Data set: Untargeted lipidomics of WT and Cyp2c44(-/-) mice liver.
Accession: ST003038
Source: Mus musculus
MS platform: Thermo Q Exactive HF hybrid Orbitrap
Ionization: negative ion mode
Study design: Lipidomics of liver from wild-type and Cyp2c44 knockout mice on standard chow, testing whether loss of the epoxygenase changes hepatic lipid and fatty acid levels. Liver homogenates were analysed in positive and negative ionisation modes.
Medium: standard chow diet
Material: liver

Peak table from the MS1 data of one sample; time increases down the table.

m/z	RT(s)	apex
503.1783	90	3.7e5
507.2090	90	3.6e5
565.2494	90	3.6e5
321.1924	90	3.6e5
459.1512	90	3.5e5
455.1557	90	3.5e5
587.2347	90	3.4e5
337.1302	90	3.4e5
367.1401	90	3.4e5
423.1874	90	3.4e5
379.2345	90	3.2e5
495.2814	90	3.1e5
439.1973	90	3.1e5
511.2181	90	3.0e5
381.1574	90	3.0e5
515.1778	90	2.9e5
337.1063	90	2.8e5
363.0859	90	2.8e5
377.1013	90	2.8e5
619.2619	90	2.7e5
297.1351	92	1.3e6
385.1877	92	1.3e6
449.2403	92	1.3e6
419.2295	92	1.2e6
505.2307	92	1.2e6
407.1940	92	1.2e6
503.2506	92	1.2e6
533.2615	92	1.2e6
491.2146	92	1.1e6
281.1025	92	1.1e6
517.2657	92	1.1e6
465.2350	92	1.0e6
357.1927	92	1.0e6
339.1458	92	9.9e5
485.2026	92	9.8e5
475.2554	92	9.8e5
545.2597	92	9.2e5
427.1980	92	9.2e5
341.1614	92	9.1e5
365.1825	92	8.8e5
543.2444	92	8.6e5
507.2456	92	8.3e5
257.1397	92	7.8e5
535.2408	92	7.7e5
519.2814	92	7.6e5
507.2813	92	7.4e5
547.2748	92	7.3e5
577.2870	92	7.2e5
479.2509	92	7.1e5
261.0981	92	7.1e5
563.2708	92	7.0e5
573.2549	92	7.0e5
513.2329	92	6.8e5
437.2400	92	6.7e5
383.1720	92	6.6e5
589.2867	92	6.5e5
267.1240	92	6.2e5
603.2660	92	5.7e5
523.2764	92	5.6e5
441.2137	92	5.6e5
289.1662	92	5.6e5
371.1886	92	5.5e5
617.2817	92	5.5e5
311.1510	92	5.3e5
619.2974	92	5.3e5
447.2610	92	5.2e5
345.1925	92	5.1e5
591.2659	92	5.0e5
429.2498	92	4.9e5
375.2392	92	4.9e5
495.2454	92	4.9e5
565.2864	92	4.8e5
555.2434	92	4.6e5
589.2503	92	4.6e5
541.2278	92	4.5e5
537.2922	92	4.2e5
333.0753	92	4.0e5
521.2959	92	3.8e5
565.3233	92	3.8e5
451.1828	92	3.8e5
647.2924	92	3.8e5
497.2019	92	3.6e5
309.1353	92	3.6e5
661.3084	92	3.6e5
483.2234	92	3.6e5
523.2382	92	3.5e5
563.2340	92	3.5e5
303.1821	92	3.4e5
381.1774	92	3.3e5
279.1243	92	3.2e5
323.0907	92	3.2e5
659.2928	92	3.1e5
439.2182	92	3.0e5
581.3188	92	3.0e5
569.2588	92	3.0e5
235.0978	92	2.8e5
439.1605	92	2.6e5
501.2346	93	1.2e6
515.2498	93	9.3e5
529.2645	93	8.3e5
575.2711	93	7.3e5
393.2142	93	7.2e5
531.2803	93	6.6e5
301.1665	93	6.3e5
509.2605	93	6.2e5
423.2246	93	6.0e5
603.3025	93	6.0e5
353.1616	93	6.0e5
543.2812	93	5.5e5
533.2960	93	5.2e5
605.3182	93	4.6e5
633.3131	93	4.2e5
647.3288	93	3.8e5
593.3188	93	3.7e5
607.3337	93	3.3e5
613.2847	93	3.1e5
305.0805	93	3.0e5
675.3239	93	3.0e5
467.2503	93	2.9e5
633.2765	93	2.6e5
299.1508	94	1.3e6
471.2237	94	1.2e6
531.2452	94	1.2e6
473.2397	94	1.1e6
493.2662	94	8.9e5
485.2393	94	8.8e5
487.2551	94	8.3e5
415.2346	94	8.1e5
559.2754	94	7.8e5
561.2551	94	7.7e5
557.2591	94	7.6e5
561.2918	94	7.4e5
377.2190	94	7.3e5
587.2701	94	7.3e5
491.2866	94	6.6e5
591.3027	94	6.4e5
601.2856	94	6.1e5
605.2819	94	5.9e5
351.1218	94	5.8e5
573.2912	94	5.7e5
571.2750	94	5.6e5
585.2535	94	5.1e5
645.3136	94	5.0e5
617.3182	94	4.7e5
587.3062	94	4.7e5
369.1926	94	4.6e5
451.2560	94	4.5e5
499.2550	94	4.3e5
615.3013	94	4.1e5
629.2819	94	4.1e5
621.3131	94	4.0e5
541.2647	94	3.9e5
629.3172	94	3.8e5
589.3235	94	3.7e5
281.1400	94	3.6e5
663.3239	94	3.5e5
349.1057	94	3.4e5
577.2502	94	3.4e5
677.3393	94	3.3e5
488.2225	94	3.3e5
633.3492	94	3.2e5
649.3447	94	3.2e5
492.2544	94	3.2e5
623.3290	94	3.1e5
365.1370	94	2.8e5
645.2768	94	2.7e5
631.2975	95	5.0e5
585.2906	95	4.2e5
527.2486	95	4.0e5
300.1178	95	3.6e5
335.0908	95	3.5e5
393.1329	95	3.2e5
362.1910	95	2.5e5
347.1871	96	1.1e6
649.3083	96	3.0e5
494.2297	96	2.8e5
393.2294	97	9.7e5
477.2712	97	8.0e5
537.2561	97	7.7e5
551.2719	97	5.9e5
409.1640	97	5.8e5
229.1447	97	5.6e5
365.1013	97	5.3e5
509.2238	97	4.1e5
407.1480	97	3.9e5
631.3334	97	3.8e5
504.2543	97	3.6e5
659.3293	97	3.5e5
425.1598	97	3.3e5
687.3244	97	2.6e5
494.2699	97	2.5e5
395.1482	97	2.5e5
550.2557	97	2.4e5
521.2611	98	1.3e6
549.2919	98	6.0e5
575.3076	98	5.7e5
435.2606	98	5.5e5
551.3081	98	5.2e5
595.2973	98	5.1e5
567.3022	98	4.3e5
